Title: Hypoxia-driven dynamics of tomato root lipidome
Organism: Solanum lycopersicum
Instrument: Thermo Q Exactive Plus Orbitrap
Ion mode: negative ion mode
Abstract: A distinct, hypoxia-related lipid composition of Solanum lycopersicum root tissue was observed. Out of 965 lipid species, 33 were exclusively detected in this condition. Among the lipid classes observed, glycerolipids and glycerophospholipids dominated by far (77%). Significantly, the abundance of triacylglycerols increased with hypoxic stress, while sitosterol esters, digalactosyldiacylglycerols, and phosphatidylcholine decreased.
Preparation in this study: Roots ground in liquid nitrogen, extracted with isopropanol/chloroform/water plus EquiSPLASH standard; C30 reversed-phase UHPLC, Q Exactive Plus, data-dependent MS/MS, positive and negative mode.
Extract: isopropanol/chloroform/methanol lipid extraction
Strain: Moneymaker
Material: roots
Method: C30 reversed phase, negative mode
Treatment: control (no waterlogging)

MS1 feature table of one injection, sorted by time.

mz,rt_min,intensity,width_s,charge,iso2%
216.8790,25.20,2.5e5,8,-,-
219.8781,25.20,2.4e5,11,-,-
290.8656,25.20,1.2e5,26,-,-
184.8889,25.20,8.5e4,9,1,-
134.9204,25.20,6.8e4,10,-,-
197.9624,25.23,1.6e5,12,-,-
147.9200,25.23,1.0e5,104,-,-
284.8670,25.23,7.1e4,26,-,-
317.0057,25.23,6.7e4,25,-,-
113.9248,25.26,2.8e5,13,-,-
113.0228,25.27,2.5e5,6,-,-
112.9801,25.27,2.1e5,13,-,-
887.6981,25.28,3.8e5,5,1,21
294.9502,25.28,1.7e5,11,-,-
121.0281,25.28,1.5e5,127,-,-
117.9351,25.32,5.0e5,3,-,-
103.0386,25.33,1.4e5,50,-,-
158.9896,25.34,1.1e5,22,-,-
146.9264,25.34,6.5e4,29,-,-
112.9451,25.35,2.0e5,3,-,-
113.0229,25.38,2.5e5,6,-,-
112.9808,25.38,2.4e5,8,-,-
332.8549,25.38,7.7e4,17,-,-
112.9801,25.41,2.1e5,32,-,-
112.9458,25.41,2.1e5,12,-,-
338.8576,25.41,7.8e4,26,-,-
113.9248,25.44,3.0e5,10,-,-
113.0233,25.44,2.4e5,8,-,-
336.8555,25.44,2.0e5,26,-,-
334.8546,25.44,1.5e5,25,-,-
335.8559,25.44,9.1e4,26,-,-
210.9158,25.46,1.5e5,25,-,-
330.8569,25.46,1.3e5,26,-,-
274.8957,25.46,1.0e5,22,-,-
256.9062,25.46,8.3e4,17,-,-
116.9196,25.48,5.5e5,4,-,-
271.0160,25.49,3.8e5,25,1,-
213.9101,25.49,2.5e5,26,1,-
313.0786,25.49,1.4e5,6,1,-
165.0398,25.49,9.6e4,4,-,-
359.0839,25.49,6.4e4,4,-,-
200.8581,25.51,2.9e5,24,-,-
239.0594,25.51,2.1e5,6,-,-
280.8982,25.51,1.8e5,8,1,-
333.8559,25.51,1.4e5,26,-,-
214.9087,25.51,8.3e4,27,-,-
288.8647,25.51,7.5e4,12,-,-
319.8726,25.51,7.3e4,8,-,-
201.8583,25.51,7.1e4,26,-,-
259.9005,25.53,1.8e5,25,-,-
117.9349,25.54,5.1e5,6,-,-
882.6955,25.59,1.0e5,5,1,24
113.0227,25.63,2.1e5,4,-,-
131.0337,25.63,1.2e5,232,-,-
112.9445,25.64,1.4e5,3,-,-
655.6035,25.65,4.1e5,7,1,13
116.9196,25.67,3.6e5,3,-,-
112.9458,25.68,1.4e5,3,-,-
113.0237,25.68,1.2e5,3,-,-
913.7139,25.69,4.8e5,6,1,20
136.8904,25.70,4.8e5,11,-,-
209.8492,25.70,1.9e5,12,-,-
135.8935,25.70,1.6e5,11,-,-
723.4788,25.70,1.2e5,5,2,-
208.8481,25.70,1.1e5,8,-,-
211.8501,25.70,1.0e5,6,-,-
150.8884,25.70,9.9e4,11,-,-
214.8458,25.70,9.3e4,7,-,-
132.8989,25.70,8.5e4,7,-,-
137.8906,25.70,7.0e4,4,-,-
117.9349,25.73,5.5e5,9,-,-
113.9248,25.73,2.6e5,11,-,-
887.6979,25.73,2.1e5,6,1,19
334.8546,25.73,1.6e5,47,-,-
113.0223,25.73,1.6e5,5,-,-
333.8558,25.73,1.6e5,48,-,-
148.9176,25.73,8.6e4,166,-,-
112.9448,25.75,1.8e5,17,-,-
131.0337,25.75,1.1e5,26,-,-
112.9803,25.79,2.0e5,20,-,-
200.8581,25.80,2.7e5,57,-,-
259.9005,25.80,1.7e5,49,1,-
256.9062,25.80,8.3e4,48,-,-
239.0594,25.84,2.1e5,6,-,-
313.0786,25.84,1.5e5,6,-,-
165.0398,25.84,1.3e5,6,-,-
359.0841,25.84,6.6e4,9,-,-
223.0278,25.85,6.6e4,8,-,-
190.8875,25.87,1.8e5,12,-,-
187.8880,25.87,1.2e5,11,-,-
189.8881,25.87,7.3e4,10,-,-
186.8872,25.87,6.9e4,13,-,-
146.9223,25.89,1.4e5,60,-,-
160.8915,25.89,8.3e4,23,-,-
165.8363,25.89,8.1e4,6,-,-
163.8392,25.89,8.0e4,8,-,-
197.9624,25.92,4.8e5,10,-,-
146.9648,25.92,9.4e4,9,-,-
190.8585,25.92,8.3e4,12,-,-
341.8572,25.92,7.8e4,26,-,-
342.8547,25.92,7.4e4,14,-,-
294.9502,25.94,3.9e5,11,-,-
280.8982,25.94,3.6e5,10,-,-
243.9528,25.94,9.6e4,11,-,-
112.9805,25.99,1.9e5,15,-,-
241.8562,25.99,7.5e4,11,-,-
201.8583,25.99,7.4e4,56,-,-
913.7136,26.00,1.8e5,6,1,22
113.9248,26.01,2.5e5,11,-,-
319.8726,26.01,7.3e4,12,-,-
138.0184,26.02,1.5e5,63,-,-
112.9458,26.07,2.0e5,10,-,-
239.0594,26.10,2.5e5,5,-,-
135.8935,26.10,1.7e5,14,-,-
313.0786,26.10,1.5e5,5,-,-
165.0398,26.10,1.1e5,5,-,-
359.0841,26.10,7.1e4,5,-,-
285.0651,26.10,6.8e4,5,-,-
223.0278,26.10,6.6e4,5,-,-
136.8904,26.12,4.5e5,23,-,-
219.8781,26.12,4.4e5,9,-,-
221.8783,26.12,2.7e5,8,-,-
210.8483,26.12,2.7e5,20,-,-
224.8798,26.12,2.7e5,10,-,-
113.9248,26.12,2.4e5,6,-,-
209.8492,26.12,2.2e5,11,-,-
208.8482,26.12,1.7e5,11,-,-
113.0220,26.12,1.4e5,10,-,-
196.8781,26.12,1.4e5,6,-,-
214.8509,26.12,1.3e5,21,-,-
216.8532,26.12,1.2e5,8,-,-
128.9582,26.12,1.2e5,356,-,-
184.8889,26.12,1.1e5,10,-,-
214.8458,26.12,9.8e4,23,-,-
194.8774,26.12,8.0e4,7,-,-
192.8896,26.12,7.7e4,9,-,-
193.8786,26.12,7.2e4,6,-,-
180.8586,26.12,6.4e4,11,-,-
190.8795,26.12,6.3e4,7,-,-
146.9647,26.17,6.3e4,11,-,-
243.9529,26.20,7.2e4,9,-,-
927.7296,26.22,2.1e5,10,1,30
669.6192,26.25,2.6e5,7,1,14
113.0227,26.25,2.5e5,3,-,-
112.9801,26.26,2.5e5,16,-,-
116.9196,26.27,4.6e5,4,-,-
158.9897,26.27,1.1e5,64,-,-
113.0233,26.30,2.1e5,4,-,-
915.7296,26.31,2.2e5,5,1,22
112.9446,26.33,1.8e5,12,-,-
150.8884,26.33,9.3e4,15,-,-
239.0594,26.35,1.7e5,5,-,-
313.0786,26.35,1.3e5,5,1,-
165.0399,26.35,8.7e4,5,-,-
112.9805,26.37,2.3e5,29,-,-
112.9455,26.43,1.9e5,6,-,-
280.8982,26.45,3.4e5,14,1,-
294.9502,26.48,4.2e5,14,1,-
927.7297,26.48,2.1e5,6,1,27
243.9528,26.48,1.1e5,12,-,-
241.8562,26.48,1.0e5,15,-,-
243.8534,26.48,6.4e4,12,-,-
261.9141,26.49,2.1e5,21,-,-
165.8363,26.49,9.9e4,11,-,-
220.8769,26.54,4.5e5,12,-,-
216.8790,26.54,3.9e5,12,-,-
218.8774,26.54,2.4e5,12,-,-
113.0228,26.54,2.1e5,12,-,-
162.8923,26.54,1.4e5,12,-,-
146.9648,26.54,1.4e5,11,-,-
190.8585,26.54,1.1e5,12,-,-
317.0057,26.54,1.1e5,21,-,-
192.8557,26.54,7.0e4,11,-,-
239.0594,26.57,4.1e5,6,-,-
313.0785,26.57,2.8e5,6,1,-
165.0398,26.57,1.8e5,6,-,-
188.8870,26.57,1.5e5,11,-,-
163.8392,26.57,1.3e5,11,-,-
359.0841,26.57,1.1e5,6,-,-
156.8937,26.57,1.1e5,12,-,-
154.9725,26.57,1.0e5,12,-,-
160.8916,26.57,1.0e5,12,-,-
170.8323,26.57,9.8e4,12,-,-
112.9443,26.57,9.7e4,10,-,-
196.8782,26.57,9.6e4,11,-,-
293.0491,26.57,8.7e4,6,-,-
285.0652,26.57,8.6e4,6,-,-
223.0278,26.57,8.4e4,8,-,-
194.8775,26.57,8.0e4,10,-,-
195.0243,26.57,7.5e4,12,-,-
164.8944,26.57,7.1e4,12,-,-
168.8352,26.57,6.7e4,12,-,-
234.9235,26.57,6.4e4,14,-,-
134.8936,26.63,4.3e5,4,-,-
683.6347,26.66,1.1e5,6,1,15
915.7295,26.66,2.8e5,6,1,20
158.9898,26.70,1.0e5,334,-,-
112.9458,26.71,1.9e5,7,-,-
332.8548,26.73,8.9e4,45,-,-
239.0594,26.76,2.4e5,7,-,-
113.0228,26.76,2.2e5,10,-,-
313.0785,26.76,1.7e5,6,-,-
929.7452,26.76,1.1e5,7,1,-
165.0399,26.76,1.0e5,7,-,-
146.9647,26.79,1.4e5,8,-,-
243.8532,26.79,1.1e5,8,-,-
163.8392,26.79,1.0e5,7,-,-
196.8782,26.79,9.1e4,8,-,-
165.8363,26.79,9.0e4,7,-,-
194.8774,26.79,6.8e4,8,-,-
384.9356,26.79,6.6e4,8,-,-
190.8794,26.79,6.5e4,9,-,-
260.9162,26.81,1.2e5,89,-,-
146.9223,26.81,1.1e5,57,-,-
295.9507,26.81,7.8e4,8,-,-
112.9802,26.84,1.9e5,16,-,-
941.7449,26.88,4.1e5,6,1,22
112.9458,26.90,2.1e5,8,-,-
929.7455,26.90,1.6e5,8,1,-
150.8884,26.90,1.1e5,28,-,-
299.9190,26.90,1.1e5,99,-,-
127.0387,26.90,6.6e4,715,-,-
239.0594,26.92,2.7e5,6,-,-
112.9802,26.92,2.2e5,47,-,-
313.0786,26.92,1.8e5,6,-,-
138.0184,26.92,1.5e5,62,1,-
165.0399,26.92,1.4e5,6,-,-
223.0278,26.92,8.4e4,6,-,-
145.0858,26.92,8.2e4,378,-,-
359.0840,26.92,7.2e4,9,-,-
285.0651,26.92,7.0e4,7,-,-
113.9248,26.95,2.6e5,173,-,-
113.0231,26.95,2.2e5,22,-,-
335.8559,26.95,1.1e5,36,-,-
274.8958,26.95,8.1e4,22,-,-
336.8555,26.97,2.5e5,45,1,39
330.8569,26.97,1.3e5,25,1,-
697.6505,26.99,4.5e5,4,1,-
112.9805,26.99,2.1e5,58,-,-
955.7606,27.04,5.2e5,9,1,20
239.0594,27.07,3.0e5,6,-,-
929.7451,27.07,3.0e5,6,1,-
313.0787,27.07,2.3e5,6,-,-
196.8782,27.07,1.3e5,6,-,-
165.8363,27.07,1.2e5,6,-,-
165.0398,27.07,1.1e5,7,-,-
293.0491,27.07,1.0e5,6,-,-
163.8393,27.07,9.0e4,7,-,-
359.0839,27.07,8.6e4,6,-,-
193.8787,27.07,7.9e4,8,-,-
129.9745,27.07,7.7e4,7,-,-
190.8795,27.07,7.6e4,6,-,-
223.0279,27.07,7.4e4,7,-,-
194.8775,27.07,7.4e4,7,-,-
285.0653,27.07,7.0e4,7,-,-
198.8803,27.07,6.3e4,6,-,-
943.7607,27.12,3.9e5,7,1,25
112.9450,27.18,1.9e5,6,-,-
133.9223,27.20,2.0e5,33,-,-
239.0594,27.22,3.4e5,6,-,-
313.0785,27.22,2.5e5,6,1,-
130.9277,27.22,1.1e5,116,-,-
165.0398,27.22,1.0e5,6,-,-
223.0279,27.22,9.4e4,6,-,-
285.0652,27.22,8.9e4,6,-,-
359.0839,27.22,8.6e4,6,-,-
955.7605,27.25,3.8e5,6,1,18
112.9455,27.25,1.9e5,7,-,-
384.9352,27.30,2.0e5,11,-,-
348.8856,27.30,1.7e5,8,-,-
711.6661,27.30,1.1e5,11,1,-
295.9502,27.30,8.8e4,11,-,-
313.0785,27.36,1.7e5,6,-,-
131.0700,27.38,7.2e4,1304,-,-
943.7607,27.41,3.5e5,6,1,21
113.0228,27.41,2.2e5,16,-,-
957.7763,27.48,3.3e5,6,1,22
135.8935,27.48,1.2e5,89,-,-
969.7763,27.56,3.9e5,8,1,-
113.0238,27.56,1.5e5,11,-,-
313.0786,27.59,1.8e5,6,-,-
223.0278,27.59,7.1e4,8,-,-
725.6819,27.61,2.3e5,6,1,-
100.9245,27.61,1.6e5,147,-,-
983.7921,27.69,2.8e5,11,1,27
281.8981,27.69,1.6e5,6,-,-
187.8880,27.69,1.5e5,87,-,-
296.8930,27.69,9.6e4,11,-,-
329.9015,27.69,6.8e4,145,-,-
112.9448,27.72,1.6e5,11,-,-
285.0653,27.72,8.8e4,6,-,-
186.8872,27.72,8.2e4,86,-,-
971.7920,27.79,4.2e5,6,1,21
348.8856,27.87,1.9e5,26,-,-
113.0236,27.87,1.8e5,8,-,-
739.6975,27.87,8.3e4,10,1,-
210.9158,27.90,2.4e5,187,-,-
239.0594,27.90,2.3e5,16,-,-
118.9228,27.93,2.8e5,184,-,-
142.9278,27.93,2.2e5,145,-,-
101.9323,27.93,1.8e5,88,-,-
112.9805,27.95,1.9e5,37,-,-
112.9453,27.95,1.7e5,26,-,-
302.9538,27.95,8.7e4,101,-,-
997.8080,27.98,1.7e5,5,1,-
971.7922,28.04,7.9e4,6,-,-
985.8078,28.09,9.0e4,11,1,-
753.7131,28.12,1.2e5,6,1,-
112.9803,28.14,2.0e5,29,-,-
134.9204,28.17,6.5e4,13,-,-
114.9327,28.20,2.5e5,225,-,-
317.0057,28.20,2.4e5,143,1,-
243.9528,28.20,2.2e5,61,-,-
184.8889,28.20,1.3e5,86,1,-
264.9344,28.20,1.1e5,18,-,-
189.8882,28.20,8.2e4,58,-,-
143.0338,28.20,7.2e4,546,-,-
220.8770,28.22,4.9e5,88,-,-
216.8791,28.22,4.2e5,80,-,-
221.8783,28.22,2.9e5,99,-,-
224.8798,28.22,2.8e5,80,-,-
218.8774,28.22,2.8e5,74,-,-
113.0228,28.22,2.1e5,18,-,-
214.9087,28.22,1.3e5,117,-,-
219.8781,28.25,4.8e5,86,-,-
190.8875,28.25,1.9e5,117,-,-
196.8782,28.25,1.3e5,110,-,-
160.8916,28.25,1.2e5,90,-,-
159.8928,28.25,1.1e5,83,-,-
129.9745,28.25,1.1e5,15,-,-
251.8851,28.25,9.8e4,27,-,-
194.8774,28.25,8.7e4,97,-,-
226.9627,28.25,8.2e4,97,-,-
158.8921,28.25,7.1e4,31,-,-
213.9101,28.28,4.8e5,178,-,-
281.8981,28.28,9.7e4,73,-,-
188.8870,28.44,1.4e5,104,-,-
190.8793,28.44,7.0e4,89,-,-
113.0238,28.47,1.5e5,15,-,-
193.8786,28.47,8.1e4,80,-,-
236.9207,28.47,7.7e4,114,-,-
292.9560,28.47,6.9e4,76,-,-
228.9054,28.49,4.5e5,219,-,-
154.9725,28.60,3.4e5,122,-,-
195.0243,28.60,2.1e5,123,-,-
234.9235,28.60,2.0e5,124,-,-
112.9454,28.60,1.9e5,19,-,-
346.8914,28.60,1.1e5,52,-,-
128.0340,28.60,8.7e4,555,-,-
520.9097,28.60,7.5e4,8,-,-
112.9802,28.63,2.0e5,44,-,-
285.0316,28.63,1.2e5,141,-,-
243.8533,28.65,3.6e5,114,-,-
170.8323,28.65,2.6e5,124,-,-
113.0226,28.65,2.1e5,27,-,-
168.8352,28.65,1.6e5,109,-,-
172.8292,28.65,1.3e5,76,-,-
192.8895,28.65,8.9e4,23,-,-
316.9476,28.65,6.7e4,24,-,-
146.9648,28.68,3.7e5,79,-,-
163.8393,28.68,2.8e5,87,-,-
165.8363,28.68,2.8e5,51,-,-
190.8585,28.68,2.5e5,104,-,-
144.0266,28.68,1.8e5,87,-,-
293.0491,28.68,1.5e5,66,-,-
167.8332,28.68,9.2e4,23,-,-
245.8503,28.68,7.6e4,49,-,-
112.9460,28.76,1.7e5,11,-,-
192.8558,28.82,1.6e5,91,-,-
170.9432,28.82,1.4e5,135,-,-
319.8726,28.90,4.8e5,131,-,-
397.8887,28.92,1.6e5,93,-,-
321.8697,28.92,1.5e5,122,-,-
227.9814,28.95,2.5e5,654,-,-
455.8476,28.95,1.3e5,87,-,-
396.8909,28.95,9.0e4,82,-,-
112.9449,29.03,1.8e5,36,-,-
217.8778,29.03,6.3e4,141,-,-
112.9803,29.18,2.0e5,79,-,-
248.8493,29.18,1.9e5,142,-,-
272.0194,29.18,1.3e5,339,-,-
246.8523,29.18,1.3e5,142,-,-
112.9464,29.18,1.3e5,6,-,-
250.8470,29.18,9.3e4,153,-,-
377.8313,29.18,7.0e4,95,-,-
113.0227,29.21,2.4e5,19,-,-
268.8756,29.21,1.7e5,125,-,-
113.0235,29.44,2.0e5,10,-,-
122.0233,29.56,7.6e4,605,-,-
150.8884,29.56,7.2e4,88,-,-
284.8670,29.59,3.9e5,506,-,-
112.9455,29.59,1.9e5,9,-,-
287.8661,29.64,4.4e5,522,-,-
112.9804,29.64,2.0e5,30,-,-
175.9803,29.67,8.1e4,261,-,-
289.8663,29.80,2.7e5,432,-,-
255.8760,29.80,6.6e4,307,-,-
256.8749,29.83,6.2e4,300,-,-
286.8653,29.92,2.5e5,523,-,-
113.0229,30.04,2.3e5,21,-,-
